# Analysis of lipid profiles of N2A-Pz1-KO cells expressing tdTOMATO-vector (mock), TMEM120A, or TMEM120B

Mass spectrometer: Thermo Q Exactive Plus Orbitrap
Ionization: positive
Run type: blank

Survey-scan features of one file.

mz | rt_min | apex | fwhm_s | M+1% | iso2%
422.3837 | 10.61 | 2.9e4 | 33 | - | -
379.2620 | 10.61 | 1.9e4 | 12 | - | -
450.3574 | 10.62 | 2.9e4 | 15 | 28 | -
369.2398 | 10.62 | 1.6e4 | 12 | - | -
510.4364 | 10.63 | 3.1e4 | 12 | 28 | -
681.9958 | 10.63 | 2.7e4 | 10 | 57 | -
363.2291 | 10.63 | 1.6e4 | 8 | - | -
436.3419 | 10.63 | 3.2e4 | 17 | - | -
659.9829 | 10.63 | 3.0e4 | 10 | - | -
632.1884 | 10.63 | 1.6e4 | 13 | - | -
480.1570 | 10.65 | 2.6e4 | 12 | - | -
320.2348 | 10.65 | 1.6e4 | 17 | - | -
348.3469 | 10.66 | 1.9e4 | 13 | - | -
304.2925 | 10.66 | 1.8e4 | 12 | - | -
336.2869 | 10.67 | 5.1e4 | 11 | - | -
659.4812 | 10.67 | 3.9e4 | 11 | - | -
313.3210 | 10.67 | 1.7e4 | 18 | - | -
307.2627 | 10.68 | 1.4e4 | 6 | - | -
321.3190 | 10.68 | 1.4e4 | 12 | - | -
325.2707 | 10.69 | 3.6e4 | 12 | 24 | -
350.2404 | 10.69 | 1.6e4 | 11 | - | -
390.3939 | 10.69 | 1.6e4 | 16 | - | -
398.3626 | 10.69 | 1.4e4 | 42 | - | -
342.3117 | 10.70 | 2.0e4 | 14 | - | -
637.4681 | 10.70 | 4.6e4 | 11 | 83 | -
404.1588 | 10.70 | 3.8e4 | 10 | 24 | 21
396.3834 | 10.71 | 1.7e4 | 14 | - | -
700.5566 | 10.71 | 1.4e4 | 11 | - | -
335.2914 | 10.74 | 2.7e4 | 17 | - | -
615.4552 | 10.75 | 4.4e4 | 12 | 29 | -
466.4100 | 10.76 | 3.0e4 | 13 | - | -
469.4031 | 10.76 | 1.6e4 | 63 | - | -
656.5308 | 10.76 | 1.4e4 | 10 | - | -
309.2788 | 10.76 | 5.8e4 | 14 | 23 | -
615.9570 | 10.77 | 3.3e4 | 10 | - | -
593.4421 | 10.80 | 5.1e4 | 9 | 22 | -
697.3626 | 10.82 | 1.7e4 | 9 | - | -
464.1257 | 10.83 | 3.4e4 | 13 | 28 | -
640.3763 | 10.83 | 2.2e4 | 10 | - | -
626.3606 | 10.83 | 1.7e4 | 10 | - | -
447.0993 | 10.83 | 1.7e4 | 13 | - | -
315.2892 | 10.84 | 3.6e4 | 10 | - | -
326.3052 | 10.84 | 1.5e4 | 40 | - | -
368.4248 | 10.86 | 4.5e4 | 15 | 33 | -
346.2950 | 10.86 | 2.7e4 | 16 | - | -
571.9306 | 10.86 | 2.7e4 | 12 | 49 | -
539.2556 | 10.86 | 1.6e4 | 9 | - | -
529.4396 | 10.88 | 1.8e4 | 110 | - | -
571.4290 | 10.89 | 4.2e4 | 12 | 31 | -
324.2978 | 10.90 | 1.8e4 | 12 | - | -
327.3256 | 10.91 | 1.4e4 | 13 | - | -
340.3208 | 10.92 | 4.8e4 | 16 | - | -
549.4159 | 10.92 | 4.0e4 | 13 | 31 | -
459.4155 | 10.92 | 2.7e4 | 11 | 30 | -
356.2874 | 10.92 | 1.6e4 | 12 | - | -
351.2502 | 10.92 | 1.5e4 | 23 | - | -
362.3024 | 10.92 | 1.5e4 | 19 | - | -
418.3524 | 10.93 | 1.7e4 | 14 | - | -
410.3990 | 10.94 | 2.4e4 | 15 | - | -
361.3311 | 10.94 | 2.2e4 | 15 | - | -
409.3115 | 10.95 | 4.5e4 | 11 | - | -
372.3106 | 10.95 | 3.7e4 | 16 | - | -
480.4257 | 10.95 | 3.0e4 | 19 | - | -
378.3574 | 10.95 | 5.2e4 | 27 | - | -
383.3130 | 10.96 | 1.4e4 | 13 | - | -
527.4028 | 10.97 | 4.0e4 | 8 | 55 | -
424.4146 | 10.97 | 3.7e4 | 13 | - | -
448.4357 | 10.97 | 1.8e4 | 16 | - | -
1036.7716 | 10.97 | 1.7e4 | 11 | 52 | -
386.3989 | 10.97 | 1.5e4 | 11 | - | -
549.9176 | 10.98 | 2.1e4 | 12 | - | -
390.3211 | 10.99 | 5.0e4 | 13 | 23 | -
424.2632 | 10.99 | 1.4e4 | 13 | - | -
363.2304 | 11.00 | 1.8e4 | 22 | - | -
367.2815 | 11.00 | 1.7e4 | 25 | - | -
356.3157 | 11.02 | 3.8e4 | 13 | - | -
457.4361 | 11.02 | 1.4e4 | 19 | - | -
323.2553 | 11.04 | 4.1e4 | 12 | - | -
505.3896 | 11.04 | 2.8e4 | 9 | - | -
482.4930 | 11.04 | 1.9e4 | 15 | - | -
992.7454 | 11.04 | 1.9e4 | 8 | 51 | -
638.3083 | 11.05 | 2.2e4 | 11 | - | -
363.2527 | 11.06 | 2.9e4 | 18 | - | -
524.4520 | 11.06 | 1.4e4 | 11 | - | -
333.2759 | 11.07 | 2.8e4 | 13 | - | -
362.3261 | 11.08 | 2.7e4 | 24 | - | -
395.3881 | 11.08 | 1.8e4 | 15 | - | -
339.2502 | 11.10 | 2.4e4 | 24 | - | -
483.3763 | 11.10 | 2.1e4 | 10 | 59 | -
505.8906 | 11.10 | 1.8e4 | 17 | - | -
570.1877 | 11.10 | 1.7e4 | 12 | - | -
312.2973 | 11.10 | 1.5e4 | 37 | - | -
948.7189 | 11.11 | 2.1e4 | 12 | - | -
371.3993 | 11.12 | 2.6e4 | 15 | - | -
385.4148 | 11.12 | 1.5e4 | 12 | - | -
337.3071 | 11.13 | 4.7e4 | 13 | - | -
301.2928 | 11.13 | 3.3e4 | 11 | - | -
569.1911 | 11.14 | 2.1e4 | 11 | - | -
419.2366 | 11.15 | 1.5e4 | 11 | - | -
568.1913 | 11.16 | 5.6e4 | 11 | - | -
317.3047 | 11.16 | 2.0e4 | 15 | - | -
363.2304 | 11.16 | 1.8e4 | 10 | - | -
417.3686 | 11.16 | 1.8e4 | 28 | - | -
403.3415 | 11.16 | 1.4e4 | 13 | - | -
314.2765 | 11.17 | 3.1e4 | 13 | - | -
334.3312 | 11.17 | 1.8e4 | 25 | - | -
461.3637 | 11.17 | 1.4e4 | 8 | - | -
730.2442 | 11.18 | 2.9e4 | 9 | 53 | 40
512.3945 | 11.18 | 2.9e4 | 12 | - | -
772.2912 | 11.18 | 1.5e4 | 15 | 72 | -
360.3469 | 11.19 | 5.6e4 | 15 | 23 | -
341.2685 | 11.19 | 2.3e4 | 10 | - | -
904.6926 | 11.20 | 1.9e4 | 14 | 55 | -
424.2821 | 11.21 | 1.5e4 | 29 | - | -
437.4029 | 11.22 | 1.7e4 | 11 | - | -
526.4102 | 11.23 | 2.4e4 | 11 | - | -
860.6662 | 11.23 | 2.3e4 | 13 | - | -
307.2797 | 11.23 | 1.9e4 | 12 | - | -
344.3270 | 11.24 | 1.5e4 | 13 | - | -
363.2295 | 11.25 | 1.7e4 | 6 | - | -
394.3313 | 11.25 | 1.6e4 | 11 | - | -
423.3440 | 11.27 | 3.2e4 | 16 | - | -
346.3676 | 11.27 | 2.7e4 | 13 | - | -
383.3514 | 11.27 | 4.4e4 | 15 | - | -
440.3051 | 11.27 | 1.4e4 | 8 | - | -
374.3261 | 11.30 | 5.0e4 | 18 | - | -
329.3523 | 11.30 | 2.1e4 | 17 | - | -
334.3101 | 11.32 | 3.6e4 | 17 | - | -
315.2316 | 11.32 | 3.3e4 | 12 | - | -
363.2305 | 11.33 | 2.2e4 | 5 | - | -
335.1994 | 11.33 | 1.8e4 | 72 | - | -
349.3072 | 11.34 | 3.1e4 | 20 | - | -
349.2151 | 11.34 | 2.6e4 | 26 | - | -
455.3872 | 11.34 | 2.2e4 | 95 | - | -
688.4989 | 11.34 | 2.2e4 | 13 | - | -
501.3892 | 11.34 | 2.0e4 | 15 | - | -
441.3717 | 11.34 | 1.4e4 | 27 | - | -
344.3519 | 11.34 | 1.4e4 | 14 | - | -
439.3180 | 11.34 | 2.2e4 | 15 | - | -
816.6399 | 11.34 | 2.0e4 | 13 | - | -
486.3700 | 11.35 | 5.7e4 | 11 | 36 | -
886.3702 | 11.35 | 5.6e4 | 13 | - | -
400.4145 | 11.35 | 1.6e4 | 7 | - | -
490.2644 | 11.35 | 1.5e4 | 72 | - | -
412.4145 | 11.36 | 3.8e4 | 20 | 30 | -
417.3360 | 11.36 | 1.9e4 | 18 | - | -
365.2361 | 11.36 | 1.4e4 | 108 | - | -
399.2652 | 11.37 | 4.1e4 | 11 | 36 | -
418.3886 | 11.37 | 1.7e4 | 32 | - | -
359.2060 | 11.37 | 1.4e4 | 10 | - | -
332.2580 | 11.38 | 2.0e4 | 11 | - | -
459.3525 | 11.38 | 1.6e4 | 9 | - | -
400.3417 | 11.38 | 1.5e4 | 27 | - | -
365.3408 | 11.38 | 1.5e4 | 21 | - | -
435.2275 | 11.38 | 1.4e4 | 9 | - | -
343.2839 | 11.39 | 5.0e4 | 12 | 29 | -
986.4876 | 11.39 | 4.7e4 | 11 | 77 | -
415.2727 | 11.39 | 2.2e4 | 9 | - | -
399.3252 | 11.39 | 1.6e4 | 15 | - | -
355.2153 | 11.39 | 1.6e4 | 9 | - | -
402.3937 | 11.39 | 1.6e4 | 15 | - | -
347.2914 | 11.40 | 2.5e4 | 12 | - | -
399.2357 | 11.40 | 2.3e4 | 11 | - | -
477.1728 | 11.40 | 1.6e4 | 15 | - | -
446.2382 | 11.40 | 1.5e4 | 10 | - | -
366.1388 | 11.40 | 3.5e4 | 13 | - | -
395.1698 | 11.40 | 2.3e4 | 11 | - | -
958.4564 | 11.40 | 2.0e4 | 7 | - | -
341.3522 | 11.40 | 1.8e4 | 9 | - | -
693.4542 | 11.40 | 1.6e4 | 13 | - | -
380.3001 | 11.40 | 1.4e4 | 11 | - | -
909.3552 | 11.40 | 1.4e4 | 10 | - | -
365.2657 | 11.41 | 4.3e4 | 10 | - | -
393.1693 | 11.41 | 3.7e4 | 12 | - | -
330.2998 | 11.41 | 3.3e4 | 13 | - | -
475.1724 | 11.41 | 2.4e4 | 14 | - | -
325.2919 | 11.41 | 2.2e4 | 88 | - | -
452.1825 | 11.41 | 2.1e4 | 10 | - | -
313.2342 | 11.41 | 1.8e4 | 12 | - | -
377.1971 | 11.41 | 1.7e4 | 13 | - | -
336.2585 | 11.41 | 1.6e4 | 9 | - | -
433.2454 | 11.41 | 1.6e4 | 9 | - | -
579.4332 | 11.41 | 1.5e4 | 9 | - | -
377.3021 | 11.41 | 1.5e4 | 26 | - | -
930.4249 | 11.42 | 4.3e4 | 9 | 65 | -
397.2709 | 11.42 | 3.9e4 | 20 | 36 | -
455.2271 | 11.42 | 3.2e4 | 8 | - | -
431.2816 | 11.42 | 2.3e4 | 12 | - | -
398.3260 | 11.42 | 2.1e4 | 14 | - | -
368.3157 | 11.42 | 1.5e4 | 38 | - | -
374.1958 | 11.42 | 1.4e4 | 10 | - | -
414.1126 | 11.42 | 1.4e4 | 124 | - | -
385.2092 | 11.42 | 1.4e4 | 18 | - | -
556.4417 | 11.42 | 1.4e4 | 48 | - | -
908.3523 | 11.43 | 4.3e4 | 11 | - | -
431.2455 | 11.43 | 3.9e4 | 11 | - | -
384.2163 | 11.43 | 3.5e4 | 12 | - | -
430.3695 | 11.43 | 3.5e4 | 8 | - | -
349.2706 | 11.43 | 2.3e4 | 12 | - | -
772.6133 | 11.43 | 2.2e4 | 11 | 57 | -
887.3735 | 11.43 | 2.0e4 | 12 | - | -
723.5872 | 11.43 | 1.7e4 | 12 | - | -
317.1849 | 11.43 | 1.7e4 | 7 | - | -
453.2269 | 11.43 | 1.5e4 | 12 | - | -
345.2179 | 11.44 | 5.0e4 | 11 | 35 | -
370.3312 | 11.44 | 2.8e4 | 34 | - | -
371.1008 | 11.44 | 2.4e4 | 11 | - | -
343.2949 | 11.44 | 2.4e4 | 11 | - | -
401.3411 | 11.44 | 2.3e4 | 20 | - | -
405.3764 | 11.44 | 1.9e4 | 13 | - | -
416.3523 | 11.44 | 1.6e4 | 35 | - | -
338.2896 | 11.44 | 1.6e4 | 33 | - | -
381.2169 | 11.44 | 1.6e4 | 19 | - | -
601.4579 | 11.44 | 1.5e4 | 7 | - | -
363.2267 | 11.44 | 1.4e4 | 22 | - | -
311.2187 | 11.44 | 1.4e4 | 5 | - | -
342.3079 | 11.45 | 5.8e4 | 12 | - | -
400.3205 | 11.45 | 2.8e4 | 36 | - | -
465.2171 | 11.45 | 2.8e4 | 14 | - | -
433.2819 | 11.45 | 2.7e4 | 11 | - | -
453.2606 | 11.45 | 2.3e4 | 12 | - | -
434.3263 | 11.45 | 1.9e4 | 21 | - | -
442.3887 | 11.45 | 1.8e4 | 15 | - | -
382.3310 | 11.45 | 1.8e4 | 20 | - | -
383.3036 | 11.46 | 2.9e4 | 10 | - | -
406.2972 | 11.46 | 2.3e4 | 10 | - | -
363.2861 | 11.46 | 1.8e4 | 41 | - | -
355.3203 | 11.46 | 1.8e4 | 31 | - | -
432.2801 | 11.46 | 1.4e4 | 60 | - | -
324.2376 | 11.46 | 2.5e4 | 81 | - | -
390.3572 | 11.46 | 2.4e4 | 16 | - | -
408.2968 | 11.46 | 2.3e4 | 10 | - | -
728.5875 | 11.46 | 2.2e4 | 10 | - | -
473.3582 | 11.46 | 2.0e4 | 8 | - | -
397.4148 | 11.46 | 1.7e4 | 15 | - | -
382.2796 | 11.46 | 1.5e4 | 9 | - | -
391.3176 | 11.46 | 1.4e4 | 20 | - | -
554.4046 | 11.47 | 4.5e4 | 9 | 52 | -
426.3060 | 11.47 | 1.6e4 | 37 | - | -
463.3002 | 11.47 | 1.5e4 | 8 | - | -
465.2962 | 11.48 | 1.8e4 | 16 | - | -
451.2798 | 11.48 | 1.4e4 | 8 | - | -
474.3784 | 11.49 | 4.2e4 | 11 | - | -
339.3253 | 11.49 | 4.0e4 | 46 | - | -
462.4510 | 11.49 | 1.9e4 | 15 | - | -
343.3202 | 11.49 | 1.7e4 | 10 | - | -
476.2424 | 11.49 | 1.4e4 | 10 | - | -
425.3041 | 11.50 | 2.6e4 | 12 | - | -
379.3177 | 11.50 | 1.9e4 | 28 | - | -
442.4251 | 11.50 | 1.6e4 | 45 | - | -
420.3472 | 11.50 | 1.4e4 | 17 | - | -
487.3923 | 11.51 | 2.4e4 | 15 | - | -
762.1290 | 11.51 | 1.8e4 | 17 | - | -
476.4668 | 11.51 | 1.7e4 | 15 | - | -
307.2238 | 11.52 | 1.8e4 | 18 | - | -
337.3097 | 11.53 | 2.4e4 | 18 | - | -
448.2907 | 11.53 | 1.5e4 | 25 | - | -
436.2538 | 11.53 | 1.5e4 | 39 | - | -
567.9133 | 11.53 | 1.4e4 | 6 | - | -
790.1602 | 11.54 | 2.3e4 | 19 | 48 | -
447.2865 | 11.55 | 1.6e4 | 8 | - | -
538.1443 | 11.56 | 3.3e4 | 13 | 34 | -
684.5612 | 11.56 | 2.6e4 | 13 | - | -
364.3180 | 11.56 | 2.2e4 | 13 | - | -
450.4146 | 11.56 | 1.5e4 | 15 | - | -
369.2421 | 11.57 | 2.2e4 | 8 | - | -
441.3717 | 11.57 | 1.9e4 | 19 | - | -
303.2890 | 11.57 | 1.4e4 | 15 | - | -
343.3396 | 11.58 | 2.3e4 | 24 | - | -
452.3214 | 11.58 | 1.5e4 | 98 | - | -
466.5342 | 11.59 | 2.9e4 | 12 | 34 | -
329.3046 | 11.61 | 2.9e4 | 12 | - | -
348.3468 | 11.61 | 1.7e4 | 12 | - | -
414.3573 | 11.62 | 4.7e4 | 16 | - | -
331.3202 | 11.62 | 2.0e4 | 13 | - | -
396.3468 | 11.63 | 1.8e4 | 12 | - | -
313.1794 | 11.63 | 1.4e4 | 11 | - | -
451.3753 | 11.63 | 1.4e4 | 12 | - | -
347.2913 | 11.64 | 1.6e4 | 12 | - | -
422.2892 | 11.66 | 1.9e4 | 42 | - | -
423.4304 | 11.66 | 1.6e4 | 8 | - | -
381.3834 | 11.67 | 4.2e4 | 12 | - | -
640.5352 | 11.67 | 2.2e4 | 13 | - | -
319.2991 | 11.67 | 1.6e4 | 13 | - | -
414.4299 | 11.68 | 3.5e4 | 14 | - | -
327.1950 | 11.68 | 2.2e4 | 13 | - | -
363.1947 | 11.69 | 1.6e4 | 11 | - | -
846.3094 | 11.72 | 2.7e4 | 7 | 76 | -
458.3471 | 11.72 | 2.5e4 | 19 | - | -
422.3047 | 11.72 | 2.4e4 | 18 | - | -
363.3016 | 11.72 | 2.3e4 | 15 | - | -
382.3868 | 11.72 | 1.6e4 | 6 | - | -
804.2625 | 11.73 | 4.0e4 | 8 | 61 | -
643.2098 | 11.73 | 3.7e4 | 13 | - | -
438.3483 | 11.73 | 2.8e4 | 11 | - | -
644.2064 | 11.73 | 2.8e4 | 11 | - | -
375.2889 | 11.73 | 2.4e4 | 25 | - | -
342.2998 | 11.73 | 1.8e4 | 17 | - | -
590.9485 | 11.73 | 1.6e4 | 12 | - | -
642.4470 | 11.73 | 1.4e4 | 4 | - | -
456.4405 | 11.73 | 1.4e4 | 23 | - | -
481.3982 | 11.74 | 2.3e4 | 13 | - | -
438.4301 | 11.74 | 2.2e4 | 19 | - | -
374.3049 | 11.74 | 1.5e4 | 21 | - | -
464.4222 | 11.75 | 4.3e4 | 15 | - | -
377.3386 | 11.75 | 3.4e4 | 12 | - | -
401.3252 | 11.75 | 2.7e4 | 14 | - | -
495.4135 | 11.75 | 2.4e4 | 10 | - | -
456.4042 | 11.75 | 2.4e4 | 16 | - | -
477.9428 | 11.75 | 2.0e4 | 30 | - | -
583.9207 | 11.75 | 1.8e4 | 3 | - | -
610.4070 | 11.75 | 1.8e4 | 11 | - | -
405.3333 | 11.75 | 1.5e4 | 33 | - | -
354.2997 | 11.75 | 1.4e4 | 8 | - | -
567.9145 | 11.75 | 1.4e4 | 12 | - | -
357.2994 | 11.76 | 3.4e4 | 23 | - | -
641.4439 | 11.76 | 3.0e4 | 18 | - | -
406.3885 | 11.76 | 2.7e4 | 14 | - | -
337.3459 | 11.76 | 2.5e4 | 13 | - | -
806.2606 | 11.76 | 2.0e4 | 7 | - | -
432.3678 | 11.76 | 1.9e4 | 12 | - | -
728.5483 | 11.76 | 1.6e4 | 22 | - | -
536.9571 | 11.76 | 1.6e4 | 16 | - | -
408.3596 | 11.76 | 1.4e4 | 5 | - | -
450.4065 | 11.77 | 3.4e4 | 13 | - | -
451.3606 | 11.77 | 2.0e4 | 16 | - | -
803.5417 | 11.77 | 1.6e4 | 5 | - | -
373.2191 | 11.77 | 1.5e4 | 4 | - | -
452.2856 | 11.78 | 4.9e4 | 8 | - | -
424.3107 | 11.78 | 4.7e4 | 13 | - | -
596.5090 | 11.78 | 2.3e4 | 12 | - | -
428.4094 | 11.78 | 1.9e4 | 22 | - | -
447.3456 | 11.78 | 1.8e4 | 9 | - | -
491.3401 | 11.78 | 1.8e4 | 7 | - | -
357.3552 | 11.78 | 1.4e4 | 41 | - | -
430.2432 | 11.78 | 2.5e4 | 12 | - | -
395.3121 | 11.78 | 1.7e4 | 3 | - | -
363.2291 | 11.78 | 1.6e4 | 7 | - | -
371.1007 | 11.78 | 1.4e4 | 5 | - | -
508.3482 | 11.79 | 4.3e4 | 9 | 42 | -
442.3366 | 11.79 | 1.8e4 | 7 | - | -
490.2642 | 11.79 | 1.7e4 | 3 | - | -
741.4961 | 11.79 | 1.7e4 | 21 | - | -
400.3415 | 11.79 | 1.5e4 | 5 | - | -
579.9265 | 11.79 | 1.5e4 | 4 | - | -
398.3623 | 11.79 | 1.4e4 | 16 | - | -
307.2990 | 11.80 | 2.0e4 | 23 | - | -
439.2813 | 11.80 | 1.7e4 | 5 | - | -
315.2526 | 11.80 | 1.5e4 | 28 | - | -
419.3553 | 11.81 | 5.2e4 | 12 | - | -
596.2220 | 11.81 | 2.4e4 | 11 | - | -
466.3794 | 11.81 | 2.0e4 | 10 | - | -
449.3364 | 11.81 | 1.9e4 | 10 | - | -
470.4562 | 11.81 | 1.5e4 | 12 | - | -
429.3682 | 11.81 | 1.5e4 | 9 | - | -
430.3885 | 11.82 | 5.6e4 | 15 | 33 | -
429.2395 | 11.82 | 4.7e4 | 8 | - | -
384.3184 | 11.82 | 4.6e4 | 12 | - | -
408.2310 | 11.82 | 4.3e4 | 8 | - | -
395.3035 | 11.82 | 3.0e4 | 12 | - | -
325.2198 | 11.82 | 1.7e4 | 3 | - | -
351.2500 | 11.82 | 1.6e4 | 8 | - | -
561.9158 | 11.83 | 2.2e4 | 29 | - | -
352.3286 | 11.83 | 1.9e4 | 12 | - | -
365.2359 | 11.83 | 1.9e4 | 24 | - | -
583.9207 | 11.83 | 1.6e4 | 9 | - | -
381.2761 | 11.84 | 3.1e4 | 10 | - | -
344.2275 | 11.84 | 2.2e4 | 45 | - | -
783.5733 | 11.84 | 2.2e4 | 7 | - | -
435.0403 | 11.84 | 1.6e4 | 20 | - | -
446.3832 | 11.85 | 4.8e4 | 12 | - | -
379.2813 | 11.85 | 4.6e4 | 13 | - | -
409.2707 | 11.85 | 3.6e4 | 12 | - | -
584.4725 | 11.85 | 2.2e4 | 13 | - | -
394.2429 | 11.85 | 1.7e4 | 20 | - | -
755.5786 | 11.85 | 1.7e4 | 5 | - | -
538.8809 | 11.85 | 1.5e4 | 8 | - | -
628.4969 | 11.85 | 2.5e4 | 17 | - | -
382.2794 | 11.85 | 1.9e4 | 15 | - | -
348.3467 | 11.85 | 1.9e4 | 16 | - | -
512.4477 | 11.85 | 1.7e4 | 12 | - | -
390.3208 | 11.85 | 1.6e4 | 19 | - | -
337.3095 | 11.85 | 1.6e4 | 15 | - | -
407.0090 | 11.85 | 1.5e4 | 50 | - | -
366.3440 | 11.85 | 1.5e4 | 9 | - | -
436.2535 | 11.85 | 1.5e4 | 26 | - | -
564.9165 | 11.85 | 1.4e4 | 5 | - | -
369.3722 | 11.85 | 1.4e4 | 13 | - | -
346.2947 | 11.86 | 2.3e4 | 12 | - | -
410.2400 | 11.86 | 1.8e4 | 17 | - | -
416.1094 | 11.86 | 1.7e4 | 42 | - | -
381.2167 | 11.86 | 1.6e4 | 10 | - | -
541.3916 | 11.87 | 3.0e4 | 14 | - | -
384.3466 | 11.87 | 3.0e4 | 21 | - | -
365.3411 | 11.88 | 5.0e4 | 15 | - | -
470.4472 | 11.88 | 3.4e4 | 10 | - | -
316.2478 | 11.88 | 1.6e4 | 19 | - | -
436.2395 | 11.88 | 1.5e4 | 13 | - | -
382.3673 | 11.89 | 2.2e4 | 15 | - | -
349.1792 | 11.89 | 1.8e4 | 43 | - | -
